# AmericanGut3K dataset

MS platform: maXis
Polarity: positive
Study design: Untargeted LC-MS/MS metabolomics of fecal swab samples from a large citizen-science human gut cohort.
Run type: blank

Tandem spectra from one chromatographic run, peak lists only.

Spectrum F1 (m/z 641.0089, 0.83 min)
peak_mz,RelativeIntensity (%)
328.007,50
380.907,33
412.964,42
440.823,40
480.000,50
529.140,33
544.728,69
552.282,50
568.866,42
573.782,38
576.223,52
579.424,71
602.034,100
630.231,40

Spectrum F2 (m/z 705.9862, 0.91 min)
peak_mz,RelativeIntensity (%)
140.071,5
327.873,5
403.807,7
455.077,7
498.995,7
533.357,9
536.740,5
588.417,5
602.028,17
610.297,6
642.745,7
643.945,6
644.011,100
645.009,23

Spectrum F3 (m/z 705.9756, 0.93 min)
peak_mz,RelativeIntensity (%)
371.095,5
455.102,5
455.994,10
539.454,7
548.148,7
581.990,5
582.953,8
602.026,6
622.036,8
629.732,6
644.014,100
645.008,20
645.052,6
705.976,31

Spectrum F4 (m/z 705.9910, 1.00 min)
peak_mz,RelativeIntensity (%)
371.955,8
412.821,8
435.967,7
526.946,7
581.235,10
602.032,13
609.938,8
612.399,10
643.908,7
644.013,100
644.646,7
646.015,9
672.141,9
705.993,17

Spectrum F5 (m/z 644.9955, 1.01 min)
peak_mz,RelativeIntensity (%)
201.004,53
226.039,69
247.241,41
250.944,39
319.190,100
407.037,43
409.862,35
438.468,33
480.742,35
541.999,39
571.891,33
602.004,47
604.037,47
620.717,35

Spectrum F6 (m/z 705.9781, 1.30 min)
peak_mz,RelativeIntensity (%)
86.910,7
211.874,5
272.120,7
338.960,7
362.777,5
387.069,6
511.778,5
533.979,8
540.006,6
602.010,12
644.011,100
646.021,12
677.983,5
705.981,16

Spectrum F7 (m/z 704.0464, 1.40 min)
peak_mz,RelativeIntensity (%)
129.072,6
390.754,4
518.012,4
577.735,7
583.022,5
598.653,5
602.030,14
602.082,5
620.952,4
622.892,5
626.105,4
630.049,4
644.013,100
645.013,27

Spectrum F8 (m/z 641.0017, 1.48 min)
peak_mz,RelativeIntensity (%)
331.222,50
347.914,67
354.907,47
358.835,44
400.464,100
417.964,56
477.999,58
513.976,94
537.054,97
559.972,47
602.043,86
604.846,67
639.197,67

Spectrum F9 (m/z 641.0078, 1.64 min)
peak_mz,RelativeIntensity (%)
240.959,65
386.805,43
433.740,57
454.743,57
458.200,46
480.479,100
521.412,65
602.014,89
617.966,68
622.023,49

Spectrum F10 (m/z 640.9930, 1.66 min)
peak_mz,RelativeIntensity (%)
167.999,47
284.934,67
414.888,49
423.915,53
440.065,84
454.918,45
490.703,47
504.794,45
519.979,59
522.674,49
531.674,55
602.016,100
603.053,51
620.486,49

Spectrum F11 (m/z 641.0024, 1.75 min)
peak_mz,RelativeIntensity (%)
119.002,63
258.961,56
267.950,56
304.860,49
313.208,56
395.966,67
409.957,42
435.979,63
474.529,79
491.863,51
545.113,72
547.999,53
582.028,47
622.045,100

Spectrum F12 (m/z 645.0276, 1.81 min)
peak_mz,RelativeIntensity (%)
250.911,39
362.824,31
386.876,32
468.837,37
508.841,31
510.897,36
524.411,31
532.366,56
532.791,39
595.840,47
602.054,58
604.028,32
604.960,37
645.029,100

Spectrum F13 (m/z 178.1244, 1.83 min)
peak_mz,RelativeIntensity (%)
91.056,16
119.052,15
131.005,5
136.932,4
145.820,7
149.013,11
164.997,6
172.962,7
178.122,100

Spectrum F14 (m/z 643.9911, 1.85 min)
peak_mz,RelativeIntensity (%)
181.100,43
191.958,43
254.926,45
324.833,48
356.883,45
445.316,55
521.540,98
572.991,48
581.993,62
602.052,41
619.948,43
640.994,100
641.496,81
642.004,62

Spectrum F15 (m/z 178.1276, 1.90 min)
peak_mz,RelativeIntensity (%)
80.991,31
91.055,31
119.052,100
131.003,16
153.956,14
166.949,19

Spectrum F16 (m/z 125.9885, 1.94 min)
peak_mz,RelativeIntensity (%)
81.033,11
84.961,100
85.964,5
102.971,16
120.985,7
125.992,6

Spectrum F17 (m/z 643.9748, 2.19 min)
peak_mz,RelativeIntensity (%)
127.077,42
198.032,51
212.914,58
233.001,44
270.849,46
289.948,46
327.174,63
339.211,49
375.969,51
411.449,53
453.973,58
602.010,70
641.008,93
641.504,100

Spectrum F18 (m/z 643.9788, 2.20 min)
peak_mz,RelativeIntensity (%)
190.957,91
238.100,85
242.998,70
285.804,73
346.815,70
361.909,76
380.236,70
489.412,100
532.809,79
602.015,73
604.801,97
637.792,73
640.964,79
641.006,82

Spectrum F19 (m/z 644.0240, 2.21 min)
peak_mz,RelativeIntensity (%)
185.046,48
347.002,47
414.806,53
445.843,45
457.993,62
461.783,57
497.850,45
515.671,79
538.008,53
549.949,48
582.587,66
602.015,98
640.998,100
642.500,74

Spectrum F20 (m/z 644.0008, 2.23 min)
peak_mz,RelativeIntensity (%)
212.013,40
248.981,39
268.882,44
284.785,44
292.926,69
352.919,44
367.984,53
511.218,52
524.956,48
541.997,55
594.012,44
595.443,50
602.023,100
641.025,95

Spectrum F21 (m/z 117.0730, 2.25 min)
peak_mz,RelativeIntensity (%)
98.059,26
115.054,34
117.070,100

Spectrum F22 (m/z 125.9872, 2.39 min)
peak_mz,RelativeIntensity (%)
84.960,100
102.950,15
102.971,29
111.045,7

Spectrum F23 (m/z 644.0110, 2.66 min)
peak_mz,RelativeIntensity (%)
298.905,8
305.084,9
356.944,6
382.936,6
392.813,6
514.686,5
538.955,5
545.745,6
573.319,9
596.896,6
601.664,6
602.023,14
641.002,6
644.010,100

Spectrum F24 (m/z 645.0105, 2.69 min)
peak_mz,RelativeIntensity (%)
174.964,63
182.916,63
224.935,86
348.166,100
450.552,72
477.938,70
540.472,91
543.352,65
554.865,79
587.670,70
588.792,70
601.002,70
602.113,70
604.030,72

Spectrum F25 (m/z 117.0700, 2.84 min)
peak_mz,RelativeIntensity (%)
74.933,16
115.055,24
117.071,100

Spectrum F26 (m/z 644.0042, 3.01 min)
peak_mz,RelativeIntensity (%)
136.078,41
329.001,66
424.927,34
451.748,40
512.733,44
532.112,39
538.865,41
574.895,47
582.680,43
584.298,33
585.852,44
602.018,56
641.011,100
642.316,36

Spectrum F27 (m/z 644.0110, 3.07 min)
peak_mz,RelativeIntensity (%)
202.864,11
221.049,8
239.047,9
242.936,9
304.830,10
361.160,11
466.793,10
482.020,12
545.240,8
545.899,11
585.934,9
602.012,23
640.990,16
644.013,100

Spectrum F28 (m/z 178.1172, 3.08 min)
peak_mz,RelativeIntensity (%)
91.055,92
118.926,47
119.052,94
122.019,47
132.005,84
133.035,43
134.957,41
160.081,43
172.947,100

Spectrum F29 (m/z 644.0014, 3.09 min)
peak_mz,RelativeIntensity (%)
220.024,100
270.915,65
290.899,89
291.939,68
353.957,81
375.082,78
401.937,86
402.177,68
425.213,81
493.819,62
495.144,86
595.406,68
602.020,100
640.982,81

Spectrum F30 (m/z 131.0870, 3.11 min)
peak_mz,RelativeIntensity (%)
84.961,5
86.101,7
88.954,5
91.058,5
103.054,5
107.950,5
108.994,9
116.063,5
120.025,6
131.087,100

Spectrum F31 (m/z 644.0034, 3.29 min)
peak_mz,RelativeIntensity (%)
147.078,29
214.019,37
260.850,37
380.975,32
443.159,26
497.077,26
521.990,33
531.057,35
541.020,29
577.757,36
582.025,46
603.913,32
624.045,28
640.996,100

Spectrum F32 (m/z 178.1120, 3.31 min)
peak_mz,RelativeIntensity (%)
93.015,73
101.098,37
117.967,78
119.028,53
119.052,100
133.974,78
150.018,35
172.948,57

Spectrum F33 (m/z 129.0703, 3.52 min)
peak_mz,RelativeIntensity (%)
83.051,6
86.957,6
111.014,6
125.962,5
129.072,100

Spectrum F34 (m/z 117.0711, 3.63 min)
peak_mz,RelativeIntensity (%)
75.025,21
115.055,100
117.072,85

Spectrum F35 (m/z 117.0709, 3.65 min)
peak_mz,RelativeIntensity (%)
95.017,12
115.056,71
117.071,100

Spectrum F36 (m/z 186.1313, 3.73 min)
peak_mz,RelativeIntensity (%)
79.020,9
127.092,13
129.071,10
143.055,10
148.035,11
159.967,10
162.005,13
162.970,10
163.004,9
163.063,12
163.115,100
163.941,9
181.124,27
186.134,14

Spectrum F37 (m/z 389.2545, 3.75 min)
peak_mz,RelativeIntensity (%)
81.035,4
168.015,5
183.083,4
211.935,4
273.169,4
289.090,4
328.984,4
335.948,4
347.109,4
367.412,4
368.918,4
380.833,4
387.238,29
389.251,100

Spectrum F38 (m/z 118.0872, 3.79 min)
peak_mz,RelativeIntensity (%)
90.946,5
101.063,6
118.087,100

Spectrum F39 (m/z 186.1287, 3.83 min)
peak_mz,RelativeIntensity (%)
79.021,9
86.046,10
93.036,15
99.065,10
105.033,13
117.075,10
119.973,11
127.095,14
143.939,9
144.002,10
145.105,61
163.114,100
181.126,20
186.130,27

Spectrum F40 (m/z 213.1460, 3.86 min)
peak_mz,RelativeIntensity (%)
79.019,8
106.997,14
126.983,5
162.009,10
167.141,6
195.124,22
196.124,6
200.085,5
213.146,100

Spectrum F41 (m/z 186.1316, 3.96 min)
peak_mz,RelativeIntensity (%)
75.029,9
78.008,5
84.963,5
127.094,10
143.049,7
143.090,6
144.997,6
145.107,22
163.004,8
163.115,100
164.093,6
181.124,19
182.124,9
186.131,38

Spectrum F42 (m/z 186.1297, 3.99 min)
peak_mz,RelativeIntensity (%)
75.027,11
85.065,9
115.961,9
117.069,8
127.094,21
144.075,10
145.838,9
153.971,12
159.005,9
163.118,100
164.117,17
179.107,11
181.131,37
186.132,8

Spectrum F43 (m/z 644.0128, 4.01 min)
peak_mz,RelativeIntensity (%)
255.097,11
330.080,8
334.952,8
401.047,12
418.972,9
422.248,8
433.789,9
438.242,12
595.215,10
602.979,11
615.016,8
621.955,10
641.000,13
644.009,100

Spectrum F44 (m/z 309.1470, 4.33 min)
peak_mz,RelativeIntensity (%)
135.103,9
143.059,11
153.008,9
162.973,8
205.064,9
209.026,9
219.861,9
243.884,15
250.936,10
261.885,12
274.027,10
288.120,8
304.015,10
309.144,100

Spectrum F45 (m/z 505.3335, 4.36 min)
peak_mz,RelativeIntensity (%)
90.981,10
127.006,5
315.849,7
344.214,6
349.167,8
401.440,6
443.151,6
451.802,8
453.323,6
471.872,12
474.894,8
475.953,7
478.519,8
505.337,100

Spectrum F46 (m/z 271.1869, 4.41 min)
peak_mz,RelativeIntensity (%)
117.075,10
141.130,7
149.062,10
158.013,7
160.927,7
167.918,10
186.927,6
205.997,7
225.172,9
231.111,7
246.949,8
252.196,6
271.188,100

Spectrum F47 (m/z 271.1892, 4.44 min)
peak_mz,RelativeIntensity (%)
155.090,8
196.940,8
229.003,6
230.956,8
247.010,10
249.094,7
255.893,5
260.870,6
271.188,100

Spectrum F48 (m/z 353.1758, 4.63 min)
peak_mz,RelativeIntensity (%)
116.999,100
139.037,69
185.009,60
203.969,83
230.140,57
244.045,97
272.886,97
293.058,100
313.298,63
318.249,74
323.001,89
341.181,66
347.981,66
348.008,77

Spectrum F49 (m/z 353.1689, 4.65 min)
peak_mz,RelativeIntensity (%)
154.985,7
164.079,7
178.938,7
181.917,6
207.123,7
216.020,8
233.153,7
257.038,8
302.914,9
309.114,6
337.072,7
338.716,9
348.313,7
353.171,100

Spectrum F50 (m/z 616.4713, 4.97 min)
peak_mz,RelativeIntensity (%)
117.091,40
227.993,39
228.907,45
233.172,38
245.937,47
247.924,41
252.936,33
267.945,58
269.938,89
288.931,34
292.942,34
309.945,33
540.009,100
558.008,37

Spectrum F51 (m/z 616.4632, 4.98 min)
peak_mz,RelativeIntensity (%)
117.092,66
210.918,46
212.915,51
228.927,40
243.941,84
245.940,57
247.934,76
267.943,88
393.974,52
413.976,49
475.994,46
540.010,100
558.022,47
616.455,77

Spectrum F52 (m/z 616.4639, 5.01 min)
peak_mz,RelativeIntensity (%)
117.092,100
228.919,26
232.907,28
241.947,28
246.926,37
267.948,43
287.945,29
333.947,37
393.968,34
413.979,33
476.001,34
558.013,38
599.440,46
616.455,71

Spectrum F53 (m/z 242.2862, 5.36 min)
peak_mz,RelativeIntensity (%)
121.098,5
143.085,5
199.971,9
242.283,100

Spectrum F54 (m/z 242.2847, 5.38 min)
peak_mz,RelativeIntensity (%)
84.961,4
168.106,5
175.004,4
196.157,5
208.978,5
242.286,100

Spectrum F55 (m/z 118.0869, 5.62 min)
peak_mz,RelativeIntensity (%)
115.057,8
118.087,100

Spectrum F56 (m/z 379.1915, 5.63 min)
peak_mz,RelativeIntensity (%)
81.071,76
107.062,76
128.076,58
185.097,58
222.913,92
276.900,74
279.960,68
282.073,71
291.127,66
312.019,53
342.928,97
352.799,100
370.154,53
377.174,66

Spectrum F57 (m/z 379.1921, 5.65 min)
peak_mz,RelativeIntensity (%)
119.089,7
121.102,7
133.968,6
134.089,8
146.955,7
188.010,9
279.059,5
287.237,8
294.967,6
316.783,9
320.104,6
320.837,11
377.164,7
379.188,100

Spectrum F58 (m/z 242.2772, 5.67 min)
peak_mz,RelativeIntensity (%)
85.101,100
178.992,70
226.216,70
231.138,88

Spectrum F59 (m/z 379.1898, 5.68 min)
peak_mz,RelativeIntensity (%)
80.946,5
170.027,5
180.184,9
203.133,5
228.185,6
255.051,8
285.772,7
327.071,4
331.220,7
340.833,5
356.994,6
361.299,9
377.174,4
379.191,100

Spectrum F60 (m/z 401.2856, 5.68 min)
peak_mz,RelativeIntensity (%)
88.994,52
169.060,52
170.856,43
262.992,61
276.031,70
282.140,74
324.999,52
346.994,48
347.987,100
356.992,50
367.292,46
376.998,48
379.317,50
399.272,83

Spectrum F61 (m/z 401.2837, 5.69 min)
peak_mz,RelativeIntensity (%)
117.069,7
203.993,12
246.923,7
253.267,12
264.882,8
297.190,14
356.990,10
363.902,6
377.013,10
378.005,9
381.187,6
399.129,7
399.273,6
401.287,100

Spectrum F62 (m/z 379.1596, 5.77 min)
peak_mz,RelativeIntensity (%)
119.088,56
154.940,77
171.139,72
177.116,62
223.095,46
228.905,56
296.947,100
302.935,51

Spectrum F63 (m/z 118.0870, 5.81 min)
peak_mz,RelativeIntensity (%)
117.070,13
118.067,4
118.087,100

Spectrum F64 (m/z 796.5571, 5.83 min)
peak_mz,RelativeIntensity (%)
116.060,10
340.251,11
400.251,9
423.272,13
436.197,14
582.924,11
604.115,11
690.479,9
741.612,11
747.038,10
761.555,10
792.564,10
793.409,10
796.547,100

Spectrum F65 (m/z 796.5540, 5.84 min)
peak_mz,RelativeIntensity (%)
206.929,7
257.073,7
388.963,7
447.283,7
474.541,7
555.016,9
581.939,10
629.069,8
654.242,8
682.406,8
749.662,11
755.044,7
793.441,7
796.547,100

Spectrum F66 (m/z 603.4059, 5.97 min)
peak_mz,RelativeIntensity (%)
203.139,7
206.947,7
229.022,8
241.157,7
254.900,10
301.092,6
374.917,7
404.127,7
524.955,9
557.925,9
561.028,9
562.017,7
583.008,7
603.413,100

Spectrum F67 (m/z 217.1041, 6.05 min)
peak_mz,RelativeIntensity (%)
84.079,6
125.129,9
135.930,12
170.967,7
173.081,5
199.071,10
217.106,100

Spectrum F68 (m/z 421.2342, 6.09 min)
peak_mz,RelativeIntensity (%)
221.038,5
221.063,7
222.945,7
244.866,6
296.906,5
321.147,13
339.164,6
363.138,6
373.732,11
378.900,5
383.176,8
384.226,5
419.237,6
421.228,100

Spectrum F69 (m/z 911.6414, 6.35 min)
peak_mz,RelativeIntensity (%)
220.830,22
221.252,26
284.200,18
333.150,23
339.299,15
448.846,21
503.944,26
714.366,18
717.057,17
879.466,17
879.690,17
907.679,25
908.676,18
911.640,100

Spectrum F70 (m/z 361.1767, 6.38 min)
peak_mz,RelativeIntensity (%)
117.037,8
177.116,6
213.113,9
268.181,9
295.126,6
308.993,7
313.220,9
321.226,7
327.282,6
329.882,9
340.224,6
341.017,10
359.272,8
361.179,100

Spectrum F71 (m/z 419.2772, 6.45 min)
peak_mz,RelativeIntensity (%)
143.014,6
155.100,7
275.010,7
289.172,5
293.136,6
311.014,11
311.285,9
331.054,5
357.825,5
383.241,6
386.990,6
403.259,5
417.293,6
419.271,100

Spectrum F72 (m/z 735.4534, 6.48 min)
peak_mz,RelativeIntensity (%)
157.099,10
174.132,12
191.093,9
198.088,9
286.987,10
348.221,9
390.790,11
547.786,12
631.381,15
728.016,9
731.515,14
732.507,13
733.068,10
735.450,100

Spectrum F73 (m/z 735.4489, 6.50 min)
peak_mz,RelativeIntensity (%)
87.050,14
102.088,7
117.067,8
323.990,6
435.371,8
515.319,7
584.813,6
589.347,6
609.649,7
689.448,9
690.450,14
690.961,6
731.487,9
735.448,100

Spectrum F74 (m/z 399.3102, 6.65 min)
peak_mz,RelativeIntensity (%)
91.054,10
173.027,11
206.947,7
240.916,5
278.249,11
376.999,11
399.305,100

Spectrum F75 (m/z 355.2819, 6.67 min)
peak_mz,RelativeIntensity (%)
79.006,7
131.090,20
133.101,8
139.114,7
147.080,9
161.101,9
167.188,10
313.293,11
329.280,8
331.307,33
332.304,14
340.219,9
349.323,8
355.278,100

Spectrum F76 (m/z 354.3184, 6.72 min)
peak_mz,RelativeIntensity (%)
77.007,59
95.017,38
95.086,46
107.052,52
143.090,40
230.137,37
277.100,30
291.925,30
295.217,34
313.284,91
331.299,100
331.762,33
332.299,91
354.318,30

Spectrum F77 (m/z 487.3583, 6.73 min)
peak_mz,RelativeIntensity (%)
186.121,9
203.021,5
205.240,8
295.117,7
303.047,4
305.093,4
357.232,4
388.216,6
427.059,4
445.311,6
467.371,4
473.092,8
485.352,4
487.359,100

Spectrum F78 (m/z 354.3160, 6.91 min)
peak_mz,RelativeIntensity (%)
80.948,27
95.015,27
113.080,39
117.073,19
131.092,46
171.136,22
255.205,29
279.239,18
314.310,35
331.313,100
335.252,22
339.288,19
339.339,24
354.316,40

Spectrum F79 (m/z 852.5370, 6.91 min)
peak_mz,RelativeIntensity (%)
140.070,24
186.027,17
348.872,18
353.215,18
468.988,18
642.946,20
652.598,31
656.982,18
747.420,23
805.539,32
808.021,18
834.059,27
845.634,18
852.535,100

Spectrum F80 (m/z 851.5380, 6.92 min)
peak_mz,RelativeIntensity (%)
186.062,8
276.176,7
285.151,8
310.761,7
334.922,9
401.170,8
485.781,7
510.278,10
620.201,7
805.522,19
807.530,8
847.584,12
848.570,8
851.534,100

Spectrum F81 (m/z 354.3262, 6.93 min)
peak_mz,RelativeIntensity (%)
75.026,52
111.111,44
113.079,48
117.045,37
128.059,48
129.070,44
131.088,100
197.233,44
242.119,46
313.264,54
331.300,63
336.297,35
344.160,40
344.203,42

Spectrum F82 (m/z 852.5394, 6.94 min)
peak_mz,RelativeIntensity (%)
156.105,19
216.154,20
226.110,14
242.287,19
284.207,14
285.187,15
359.946,14
650.006,16
664.995,18
805.529,18
806.520,24
807.979,15
850.909,22
852.537,100

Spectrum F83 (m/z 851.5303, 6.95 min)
peak_mz,RelativeIntensity (%)
87.043,8
87.999,12
173.137,9
185.077,9
202.967,9
380.706,9
509.176,8
687.627,8
805.530,27
806.531,14
806.573,8
847.595,11
848.583,11
851.536,100

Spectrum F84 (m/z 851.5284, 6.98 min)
peak_mz,RelativeIntensity (%)
80.062,7
87.046,9
131.091,6
142.128,8
194.929,6
229.125,9
427.093,10
524.707,6
803.941,6
805.494,6
806.562,6
847.628,10
849.142,7
851.540,100

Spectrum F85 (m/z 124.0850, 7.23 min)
peak_mz,RelativeIntensity (%)
82.066,7
84.058,7
113.968,6
124.086,100

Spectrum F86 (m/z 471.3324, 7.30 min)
peak_mz,RelativeIntensity (%)
86.969,6
93.070,7
140.958,7
180.972,9
188.995,5
208.956,8
262.028,9
392.293,6
429.091,6
467.155,6
467.742,6
469.319,12
471.333,100

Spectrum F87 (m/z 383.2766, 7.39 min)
peak_mz,RelativeIntensity (%)
95.087,8
109.027,5
164.871,7
221.121,5
227.188,7
265.220,6
267.148,8
302.833,9
312.328,4
312.974,11
365.215,5
381.301,5
381.336,25
383.275,100

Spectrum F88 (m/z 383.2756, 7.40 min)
peak_mz,RelativeIntensity (%)
80.056,7
302.951,4
307.904,9
321.322,4
324.785,8
331.297,4
341.194,5
365.310,7
367.341,5
381.300,4
381.338,6
383.277,100

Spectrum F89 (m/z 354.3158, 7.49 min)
peak_mz,RelativeIntensity (%)
77.005,10
95.019,6
99.082,6
102.044,6
111.119,7
118.079,6
131.091,14
238.922,7
295.293,8
313.290,8
331.268,11
331.304,100
332.306,19
352.175,6

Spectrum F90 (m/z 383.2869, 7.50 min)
peak_mz,RelativeIntensity (%)
132.027,55
145.050,88
184.883,73
247.244,55
327.811,55
365.111,67
381.212,85
381.324,100

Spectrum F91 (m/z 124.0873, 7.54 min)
peak_mz,RelativeIntensity (%)
84.045,5
124.087,100
